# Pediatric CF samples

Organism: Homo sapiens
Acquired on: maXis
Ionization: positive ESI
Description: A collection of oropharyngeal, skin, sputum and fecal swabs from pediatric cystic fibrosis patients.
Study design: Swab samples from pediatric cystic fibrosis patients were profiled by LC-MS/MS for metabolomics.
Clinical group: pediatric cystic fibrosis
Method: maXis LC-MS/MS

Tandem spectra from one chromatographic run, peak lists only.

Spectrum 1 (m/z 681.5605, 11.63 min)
m/z	intensità
681.5624	100
679.5581	6
679.4548	2
678.5309	3
623.4584	2
607.3962	2
544.9012	2
525.8687	2
443.3426	3
419.3228	2
401.2121	4
397.2559	2
367.1431	2
366.1371	11
365.1356	57
361.2409	4
339.1136	3
338.1049	7
337.1042	29
284.2663	8
283.2600	4
280.2592	3
243.1404	2
233.0784	3
227.1971	4
221.1589	2
219.1324	2
207.1422	2
183.1006	2
151.1110	2
141.0923	2
133.1013	3
123.0800	2
101.0574	2
99.0435	2
94.0713	2

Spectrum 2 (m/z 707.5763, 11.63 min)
m/z	intensità
707.5796	100
705.5267	5
705.4423	3
704.5148	3
671.4679	2
661.4344	2
643.4669	5
591.4214	2
486.8435	2
419.2386	2
399.2371	2
399.2071	3
366.1386	8
365.1353	44
344.2252	2
327.1704	2
312.2867	3
311.2927	21
310.2816	6
309.2805	6
289.1709	2
283.2608	3
265.1400	3
239.1700	3
233.1701	2
228.2063	4
227.1972	22
225.1478	3
221.1884	2
217.1259	3
217.0872	2
179.1024	3
161.0547	3
121.0700	3
109.0958	3
99.0474	3

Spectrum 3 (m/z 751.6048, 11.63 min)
m/z	intensità
751.6031	100
749.5804	10
749.0309	6
748.5881	6
693.5450	5
519.4022	3
497.3620	6
469.2899	8
467.2737	4
465.3464	3
427.2789	4
407.3564	4
369.2486	6
365.1370	3
352.2008	3
339.2583	3
337.2803	3
313.1978	4
312.2964	6
311.2925	27
310.2841	13
309.2805	11
282.2567	3
271.2243	4
269.2457	5
262.2872	4
233.2947	5
229.1602	3
227.2028	15
223.1584	4
166.1084	4
163.1097	3
151.1439	4
147.1136	5
145.0982	3
125.0884	3

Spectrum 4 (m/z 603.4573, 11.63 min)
m/z	intensità
603.4561	25
601.5102	3
601.4418	6
600.4559	5
433.3535	3
431.3685	4
427.3540	4
394.3920	3
365.1311	12
320.2318	4
320.1876	13
319.1860	100
317.1739	12
315.2646	3
306.2080	4
295.2009	3
295.1252	4
292.1556	7
291.1698	3
285.1855	3
267.1616	3
259.1685	3
255.2355	3
230.9854	4
215.0475	4
210.1130	3
195.1001	3
185.1355	3
183.0047	3
163.0680	3
159.1139	3
149.0931	3
145.0966	5
137.0946	4
106.0753	3
81.0681	3

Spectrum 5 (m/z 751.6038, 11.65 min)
m/z	intensità
751.6044	100
749.5935	6
749.5137	4
748.6562	5
748.5954	9
748.5616	5
747.5914	3
695.5588	3
679.5037	3
621.4061	4
612.4229	3
495.3360	3
479.5737	3
467.2691	5
465.3272	3
438.2842	4
412.2800	4
311.2957	16
310.2824	7
309.2773	24
283.8200	4
271.9841	3
240.1115	3
227.2001	12
218.1573	3
211.1659	3
206.1579	3
185.0791	3
167.1397	3
165.0903	3
149.0948	3
141.0913	3
135.1175	5
133.0934	3
109.0996	3
99.0790	4

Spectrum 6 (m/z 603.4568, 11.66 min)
m/z	intensità
601.4437	34
600.4559	10
587.4124	7
416.2609	12
381.3567	7
366.1448	8
365.1461	16
344.2303	9
343.2148	13
337.1077	7
336.2348	8
321.2471	9
320.1929	10
319.2289	9
319.1850	100
317.1663	19
311.2729	8
305.1662	8
304.1928	8
297.2865	6
295.9023	7
233.1511	7
232.8952	8
220.1000	7
207.1437	8
203.1464	8
195.0963	7
189.1091	6
184.8813	8
149.1304	9
135.1189	8
121.1045	7
109.0675	6
99.0834	9
94.0736	12
92.0549	9

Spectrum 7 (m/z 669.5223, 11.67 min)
m/z	intensità
669.5240	100
667.5605	12
667.4911	23
666.5632	10
600.4538	8
599.4553	21
487.3365	4
411.2451	8
403.2409	5
388.2587	9
387.2473	13
386.2384	15
385.2363	28
383.3167	5
383.2116	4
366.1427	7
357.2001	4
343.2176	10
338.2895	5
331.1442	4
325.1972	4
313.1782	4
263.1670	4
233.0219	7
227.1928	13
221.1534	4
208.2103	4
195.1184	4
195.0979	6
194.1273	5
193.1212	4
188.9064	4
161.0901	4
157.1243	5
152.1152	5
133.1035	6

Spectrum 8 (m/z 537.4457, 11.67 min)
m/z	intensità
537.4423	100
535.4279	5
500.4676	5
494.4102	4
399.3241	6
283.2870	3
282.3111	3
265.1400	6
264.2595	3
262.2507	26
262.2158	4
256.2572	7
232.9995	5
227.2023	4
217.1913	3
200.9510	6
191.1025	3
175.0686	5
153.1323	4
131.1001	6
121.1012	5
93.0017	5

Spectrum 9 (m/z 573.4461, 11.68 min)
m/z	intensità
573.4453	12
571.4836	3
571.4232	7
443.3579	4
365.1339	4
338.1169	3
337.1150	6
319.2216	8
317.2047	4
303.1970	3
292.1999	3
291.1890	14
289.1758	6
287.1643	5
283.2771	4
269.2436	4
262.1985	4
262.1462	4
261.1445	35
259.2414	4
259.1274	3
251.1968	3
231.9633	4
228.2060	8
227.1985	100
171.0795	3
152.1156	3
141.1208	4
139.1143	5
135.1157	3
124.0888	4
113.0588	3
107.0761	3
98.0729	4
87.0441	4
85.0654	4

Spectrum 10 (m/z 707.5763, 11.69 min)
m/z	intensità
707.5766	100
705.5966	4
704.9449	2
704.5250	4
669.5414	2
653.4969	2
641.9395	2
526.3497	2
485.3378	2
455.3679	2
435.2727	2
427.2464	2
399.2851	3
395.3615	2
367.1375	4
366.1404	5
365.1337	46
339.1050	2
313.2997	2
312.3009	4
311.2880	11
310.2811	10
309.2769	8
305.2075	3
269.2323	2
228.2033	2
227.1982	20
215.1742	2
199.1474	2
183.1019	4
183.0799	2
155.0693	2
151.1084	2
135.1259	3
133.1004	2
107.0837	4

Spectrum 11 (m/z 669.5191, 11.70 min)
m/z	intensità
669.5181	99
667.6138	8
667.5422	15
667.4899	12
666.5747	22
666.5101	9
601.4628	9
599.4587	15
555.4533	8
553.3434	7
529.4216	7
513.1782	7
388.2571	10
387.2524	44
387.2039	10
386.2385	25
385.2354	100
383.2239	18
371.2102	8
365.1241	17
362.9259	7
355.2400	8
343.2226	18
295.3017	7
291.1758	7
279.2303	8
273.1976	7
259.1743	7
235.1486	9
227.1990	17
226.9494	10
213.1644	8
175.1150	8
169.0361	7
133.1006	12
127.1148	9

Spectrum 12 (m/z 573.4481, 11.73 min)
m/z	intensità
573.4528	7
571.4458	3
543.4467	3
471.3924	2
383.1772	3
366.1407	2
365.1336	3
337.1037	8
321.9173	2
319.2202	2
316.2784	2
309.2657	3
303.1970	3
292.1915	2
291.1943	12
290.1877	3
289.1719	4
262.1459	3
261.1449	16
261.1049	4
259.1234	5
242.9588	2
241.1529	2
240.9772	2
233.1193	2
231.0664	2
228.1969	4
227.2401	3
227.1997	100
190.1649	3
136.1204	2
135.1160	2
134.0947	2
124.0889	2
111.1170	3
105.0608	2

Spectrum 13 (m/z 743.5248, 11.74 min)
m/z	intensità
741.5659	39
738.5016	24
737.5035	50
680.4620	28
679.4641	65
676.5858	46
621.4210	81
564.3765	23
563.3764	48
506.3354	23
505.3356	41
496.8306	32
496.3253	64
467.8092	32
448.2928	35
447.2907	81
438.2846	72
409.2645	50
389.2493	31
309.2765	65
302.2066	38
291.2169	58
273.1794	20
235.1579	27
234.1750	23
233.1714	77
231.1574	21
215.1442	36
204.1553	20
186.1239	26
175.1333	100
157.1208	39
157.1046	25
117.0908	95
115.0778	32
99.0800	38

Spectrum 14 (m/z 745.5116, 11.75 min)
m/z	intensità
745.5102	100
743.5821	44
743.5424	43
742.5945	25
737.5002	46
679.4604	48
677.5901	25
676.5784	27
622.4275	38
612.4044	23
583.3967	29
564.3902	26
563.3732	28
525.3500	35
505.3304	49
496.8272	29
496.3275	65
467.8023	28
467.3086	34
447.2909	46
438.2862	29
437.2769	32
409.2726	35
389.2492	69
380.2499	27
371.2451	27
337.1057	76
310.2844	36
309.2791	99
291.2162	31
247.8287	38
233.1761	72
186.1241	30
175.1304	56
157.1222	52
117.0894	68

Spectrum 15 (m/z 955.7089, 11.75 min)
m/z	intensità
955.7053	100
953.7519	36
952.7634	27
853.5695	23
680.4639	25
679.4789	23
675.5087	22
476.3414	20
472.8353	19
454.3383	20
445.2721	24
425.3148	21
407.3028	20
389.2624	32
371.2393	29
360.2506	21
349.2572	31
320.2360	20
293.2109	30
291.2167	44
273.1882	44
271.2039	22
270.7081	26
264.1774	38
261.7050	19
244.1600	19
235.1539	23
234.1788	36
233.1710	76
215.1620	25
206.1371	30
175.1360	55
159.1378	29
157.1210	65
117.0892	77
115.0738	20

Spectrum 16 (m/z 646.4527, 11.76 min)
m/z	intensità
644.4752	18
643.5372	22
643.4566	34
622.4188	23
621.4067	37
619.4066	20
564.3736	18
563.3758	43
561.3599	20
525.3571	19
506.3433	21
505.3326	45
467.3098	34
447.2927	87
445.2766	35
438.2829	32
425.3076	19
409.2663	20
389.2469	54
387.2375	28
371.2400	22
361.2291	23
349.2546	26
337.1046	20
331.2258	27
302.2030	23
291.2133	35
273.1803	23
255.1485	18
234.1795	35
233.1775	91
233.0741	26
206.1389	18
175.1304	58
157.1258	40
117.0910	100

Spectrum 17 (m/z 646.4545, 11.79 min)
m/z	intensità
646.4487	28
644.4838	21
643.4822	25
622.4231	22
621.4205	69
583.3875	24
564.3829	23
563.3734	37
561.3599	24
554.3746	26
511.4294	16
506.3343	16
505.3361	88
503.3237	32
487.3203	16
467.3060	23
447.2939	44
445.2747	17
438.2878	26
409.7756	25
389.2531	57
380.7493	21
380.2481	22
331.2144	28
313.1977	30
291.2108	28
283.2603	21
273.1808	18
247.8315	16
234.1774	19
233.1737	49
215.1438	36
186.1232	41
175.1327	48
157.1203	20
117.0912	100

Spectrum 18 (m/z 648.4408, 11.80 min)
m/z	intensità
648.4428	56
646.4565	8
645.5228	6
645.4385	7
632.4236	7
622.4205	9
621.4212	23
564.3774	6
563.3770	19
525.3469	7
506.3378	7
505.3324	30
503.3136	8
496.8297	11
496.3295	13
487.3281	8
467.3164	10
447.2911	25
438.2806	12
409.7722	7
409.2672	14
390.2510	7
389.2520	12
380.2397	10
371.2372	7
351.2277	6
338.1124	9
337.1037	100
329.1913	7
244.1636	8
233.1767	12
215.1425	10
186.1236	10
175.1331	16
117.0898	12
115.0739	16

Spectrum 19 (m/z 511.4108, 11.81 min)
m/z	intensità
511.4065	52
509.5561	3
508.5868	2
508.3203	3
479.4234	3
450.3022	2
443.3515	2
422.4716	15
422.4315	3
371.1540	3
366.1471	3
313.2530	2
248.0094	2
240.2692	22
228.1437	16
227.1403	100
212.2428	7
210.1954	3
207.0589	2
195.9754	4
147.1171	3
145.1013	4
133.1045	3

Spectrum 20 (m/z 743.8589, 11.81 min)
m/z	intensità
741.5660	29
741.5226	26
738.5032	28
737.5032	37
679.4573	51
676.5772	27
622.4237	29
621.4150	46
563.3751	51
525.3511	35
506.3322	19
505.3362	72
496.3326	22
467.8087	24
467.3096	40
447.2940	76
438.2890	32
409.2608	37
389.2557	36
380.2460	22
351.2225	24
337.1026	66
331.2166	31
309.2762	30
309.2263	19
302.2054	26
291.2180	40
273.1873	48
244.1653	19
233.1743	100
215.1456	40
186.1238	28
175.1336	84
157.1209	50
117.0903	81
108.0882	28

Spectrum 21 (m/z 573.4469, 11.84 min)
m/z	intensità
573.4448	41
571.4642	4
570.3672	6
457.3823	4
419.1641	3
368.2328	4
366.1392	5
337.1219	8
317.2048	5
311.2378	6
293.1754	4
291.1880	47
289.1753	5
287.1574	12
284.2670	3
283.2625	18
263.1583	19
261.1439	28
260.1048	5
235.1261	3
234.1118	12
233.1620	5
233.1140	59
228.2045	11
227.1982	100
217.1934	4
193.1247	4
192.1089	4
189.0873	5
181.0838	4
178.1645	4
163.0093	3
149.0907	5
146.1060	5
99.0542	6
93.0706	3

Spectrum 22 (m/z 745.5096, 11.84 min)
m/z	intensità
745.5168	100
743.5390	36
738.5056	26
737.4976	56
680.4612	24
679.4585	31
676.5787	34
621.4155	30
583.3920	20
563.3809	25
554.3694	17
525.3357	21
506.3358	18
505.3320	42
496.8344	29
496.3270	19
487.3233	18
467.3080	43
447.2949	50
438.2909	35
409.7667	17
409.2665	26
389.2480	37
337.1049	49
309.2747	23
302.2090	24
291.2144	29
273.1881	30
244.1633	36
233.1756	65
215.1494	27
197.1169	17
186.1259	27
175.1281	35
157.1236	45
117.0901	39

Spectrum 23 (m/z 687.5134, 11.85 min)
m/z	intensità
687.5105	29
685.4985	51
685.3494	7
684.5529	18
683.5632	8
658.5266	6
612.4193	6
563.3648	6
517.3246	7
501.3758	7
406.0434	7
405.2470	10
404.2461	11
403.2463	49
402.2338	34
401.2298	100
389.2390	5
375.2506	12
374.2425	5
373.1976	6
357.1920	9
345.2031	7
337.1213	6
337.0972	6
305.1350	6
295.2634	8
289.1945	6
237.1320	6
233.1548	12
233.1126	7
164.9219	6
149.1283	6
145.0972	6
122.1045	8
117.0922	8
105.0743	7

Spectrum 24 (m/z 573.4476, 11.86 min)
m/z	intensità
571.6046	3
571.4274	6
441.2930	4
411.3547	3
366.1714	3
365.2026	4
337.1013	12
319.2168	7
309.2885	7
306.1696	4
291.1918	48
287.1608	6
283.2714	4
263.1646	5
261.1482	13
261.1081	4
234.1154	7
233.1156	37
228.1982	11
227.1991	100
220.9514	3
217.1201	3
216.0046	4
195.1225	3
191.0685	4
190.0214	3
165.1269	6
158.9610	4
157.0031	4
151.0097	5
125.1283	3
102.0592	3
99.1138	4
92.0578	5

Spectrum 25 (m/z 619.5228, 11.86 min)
m/z	intensità
619.5266	100
617.4717	15
616.4704	3
464.5073	4
415.2824	5
350.7987	4
341.2036	5
337.1104	4
319.1814	8
312.3044	5
312.2682	4
311.2895	7
310.2858	7
307.1833	5
305.1717	15
295.1997	4
271.2778	3
270.2619	4
267.1746	3
261.1792	5
254.2783	3
227.1989	42
217.1225	3
217.0386	4
209.1166	3
208.2241	4
205.0491	4
180.1077	3
165.1302	4
165.0855	3
160.1168	3
145.1031	5
125.0592	5
119.0834	4
105.0685	3
87.0448	4

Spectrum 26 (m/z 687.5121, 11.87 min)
m/z	intensità
687.5107	46
685.5112	52
684.6118	11
684.5543	13
684.4813	13
683.5520	8
557.3651	8
502.3918	11
499.4260	9
404.2480	29
403.2419	91
402.2360	22
401.2297	100
397.3889	9
387.2346	9
380.7447	8
373.1815	8
371.2426	10
352.7935	8
345.2004	12
344.2475	8
327.3025	8
304.1898	8
271.1539	8
261.1526	9
239.1477	11
233.1724	17
233.1461	8
195.1209	8
192.1511	9
176.1122	8
164.1137	11
161.1309	11
158.9614	13
117.0918	9
90.9775	8

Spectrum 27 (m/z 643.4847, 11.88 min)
m/z	intensità
643.4914	41
641.5060	31
640.5515	19
640.5145	14
622.4233	25
621.4174	64
619.4012	15
564.3719	15
563.3752	74
541.3955	14
505.3322	74
496.8253	18
496.3344	18
487.3220	18
467.8083	18
467.3091	23
448.2904	14
447.2908	54
438.7894	14
409.2630	18
389.2499	47
380.7437	14
371.2360	15
342.2156	14
331.2040	32
329.2027	16
313.2012	23
244.1625	18
233.1729	84
215.1640	14
197.1164	13
186.1247	17
175.1333	100
157.1209	34
117.0916	50
115.0755	39

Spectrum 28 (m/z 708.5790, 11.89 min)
m/z	intensità
708.5814	92
706.5363	6
705.5283	4
688.5481	4
647.4927	7
506.3387	6
453.3269	4
427.2108	16
425.3492	4
416.3854	5
409.2330	5
401.2959	5
395.2836	5
371.2355	7
369.2373	4
366.1313	18
365.1344	100
348.2499	4
347.2312	5
334.2173	4
313.2671	6
312.2963	14
311.2958	9
309.2799	5
297.1986	6
267.1541	10
251.1608	5
239.1672	5
227.2002	8
165.1654	4
152.1181	5
133.0996	7
125.0916	10
121.1014	8
117.0923	4
81.0670	7

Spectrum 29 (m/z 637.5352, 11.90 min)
m/z	intensità
637.5341	100
635.5099	4
634.4603	1
622.4283	1
621.4184	2
563.3871	3
505.3268	2
500.3297	1
496.3305	1
488.3244	1
438.2867	1
409.2667	2
380.2398	2
373.3955	1
370.2936	1
355.2814	1
338.0888	1
337.1045	2
329.2072	4
326.2046	1
325.2002	2
324.2102	1
319.2224	1
319.1827	1
291.2130	2
284.2635	6
283.2621	2
227.2017	2
202.1674	1
195.0932	1
152.1241	1
131.0886	1
119.0866	1
118.1004	1
115.0759	2
99.0780	2

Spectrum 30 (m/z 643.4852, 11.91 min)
m/z	intensità
643.4855	54
641.5117	50
622.4236	27
621.4151	65
619.3872	15
563.3745	100
561.3638	14
506.3330	24
505.3328	68
487.3266	13
467.3007	21
448.2973	36
447.2909	85
445.2732	12
438.2890	28
409.2705	30
389.2517	77
371.2370	18
359.2201	22
331.2122	32
329.2463	14
313.1922	13
291.2112	26
273.1979	15
244.1639	26
234.1771	27
233.1741	94
215.1605	23
215.1439	20
186.1224	19
175.1322	74
157.1207	47
117.0896	72
115.0751	40
108.0856	18
99.0827	23

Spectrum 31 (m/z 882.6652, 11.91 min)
m/z	intensità
882.6701	100
880.9750	9
880.6152	22
879.7181	16
879.5952	13
845.6017	9
810.4329	9
797.5995	9
651.5172	9
627.5535	11
627.4600	11
612.9131	13
595.3470	9
554.8756	19
525.8376	11
491.3643	9
485.3096	11
450.8599	9
443.3362	12
428.3524	10
422.3452	9
403.2766	9
375.2102	9
341.2443	11
283.2723	11
279.2605	9
239.0800	11
233.1888	9
233.1152	10
226.9496	15
215.1421	10
209.1498	15
183.1023	10
177.1627	10
169.1260	9
151.1105	13

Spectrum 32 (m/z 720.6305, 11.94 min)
m/z	intensità
718.5211	6
717.6247	5
717.5480	5
699.9816	5
648.7694	5
623.4800	5
554.3704	5
525.3452	5
463.3560	6
439.3117	7
421.3399	5
413.3604	6
405.1856	5
337.1458	4
325.2799	5
307.2643	13
297.2667	5
284.2589	13
283.2620	100
279.1730	6
261.1833	4
255.2354	5
249.1432	7
237.1670	4
227.2001	7
209.1557	4
199.1340	5
184.0697	6
175.1246	7
167.1002	5
143.0840	5
141.0913	5
125.0945	5
121.1151	6
107.0854	4
95.0840	10

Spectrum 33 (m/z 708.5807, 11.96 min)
m/z	intensità
708.5809	100
706.5776	5
705.6088	5
705.5080	6
639.4985	7
621.4139	5
529.3487	6
481.3506	5
453.2952	6
443.3463	7
438.2905	5
427.2729	6
427.2110	9
413.2569	5
411.3587	11
367.1427	9
366.1391	16
365.1353	88
355.2264	5
337.1126	5
312.3003	5
311.2903	20
309.2869	5
297.2659	5
283.2634	6
233.0667	8
225.1130	4
209.1133	6
192.0819	5
185.1223	6
177.1290	6
159.1140	6
147.1166	10
142.0833	5
105.0718	5
101.0581	4

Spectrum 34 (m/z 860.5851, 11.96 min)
m/z	intensità
858.6072	5
857.6351	11
845.6537	4
796.6277	7
795.5903	6
794.6008	13
793.6003	40
792.5920	100
792.4900	7
757.0692	4
721.6073	4
681.6262	5
662.5906	7
629.4753	5
569.4065	5
544.4054	5
523.4033	5
335.2713	4
277.1963	6
265.1908	4
259.1768	5
243.1526	5
233.1888	8
232.1552	5
225.0323	5
219.2119	4
216.1110	5
209.1123	7
197.1289	5
195.1759	4
185.1335	6
159.1162	5
151.1277	7
133.1024	7
125.0966	7
109.0649	4

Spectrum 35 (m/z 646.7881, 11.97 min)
m/z	intensità
643.4830	22
622.4244	21
621.4154	68
565.3850	16
563.3778	75
525.3499	28
506.3401	33
505.3324	100
503.3135	30
496.3270	30
467.3054	42
447.2919	89
438.7881	25
438.2855	30
429.2802	18
409.7653	20
409.2661	68
389.2524	94
380.2457	23
371.2402	24
351.2227	25
337.1019	31
331.2082	29
313.1982	60
291.2148	34
273.1813	23
244.1656	19
233.1735	80
215.1438	39
206.1405	16
197.1120	17
186.1234	74
175.1334	87
157.1229	42
117.0899	85
115.0753	29

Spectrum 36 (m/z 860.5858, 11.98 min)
m/z	intensità
858.5924	7
857.6653	7
857.6073	7
815.5959	8
814.5782	6
794.6060	19
793.5979	52
792.5961	100
792.5116	5
680.4655	5
664.6282	6
662.6073	17
547.4103	6
523.3732	6
521.4661	5
477.3547	6
426.3949	6
404.2419	6
337.1010	11
317.1708	7
311.2932	8
294.2510	6
281.2468	6
249.1852	5
215.1678	6
201.1387	5
190.0210	6
177.1226	5
165.0522	9
153.1299	5
147.1152	6
139.1081	5
123.1195	6
119.0839	6
95.0860	14
81.0654	5

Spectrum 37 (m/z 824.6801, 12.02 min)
m/z	intensità
824.6743	23
822.7352	5
822.6700	7
821.6705	6
821.6155	7
820.6422	6
765.5940	6
757.5767	8
739.6023	7
566.4389	5
563.3877	5
537.3049	5
531.3931	5
489.3544	6
454.2825	6
412.3651	5
354.8962	5
334.2598	5
331.9635	5
299.2004	6
283.2600	9
277.2165	5
261.1506	5
256.2325	16
255.2307	100
253.2279	6
233.1728	8
226.9553	10
221.1366	7
195.1198	4
177.1064	8
159.1128	5
133.1010	5
130.1591	6
126.0983	5
89.0577	4

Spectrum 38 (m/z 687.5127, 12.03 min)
m/z	intensità
687.5068	70
685.5124	23
684.5476	35
684.4984	18
684.4169	8
683.5474	10
648.1061	6
613.4706	7
525.3613	7
511.4292	7
505.5538	7
505.3712	7
404.2407	20
403.2442	100
403.1663	7
402.2399	12
401.2270	19
400.2153	10
391.2361	6
389.2526	9
377.3261	7
373.2412	7
373.1979	6
365.2854	6
344.2347	6
343.1701	6
283.2614	9
280.2417	9
255.1736	8
235.2092	6
197.1479	7
175.1290	6
162.1450	7
149.0570	7
134.0173	6
133.0829	18

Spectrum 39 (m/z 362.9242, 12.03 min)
m/z	intensità
243.0977	67
239.2223	24
226.9435	46
213.0641	18
164.0714	25
163.0717	100
158.9647	50
109.1025	14
105.0330	86
90.9799	27

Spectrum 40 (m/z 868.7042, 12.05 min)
m/z	intensità
868.7041	26
866.7302	10
866.6664	34
866.5985	7
865.6820	11
864.5822	9
729.5553	6
710.6586	6
690.6405	7
598.4107	6
595.4324	6
585.3818	7
579.4839	6
505.3394	10
477.3104	7
457.2235	6
356.2915	7
325.0052	6
298.2881	6
283.1790	8
280.1987	6
279.1822	6
272.2615	7
258.2197	7
257.2280	6
256.2327	21
255.2315	100
243.1761	8
226.9584	9
222.2265	6
211.1691	6
198.1188	6
178.1147	6
177.1129	6
167.1105	10
127.1502	6
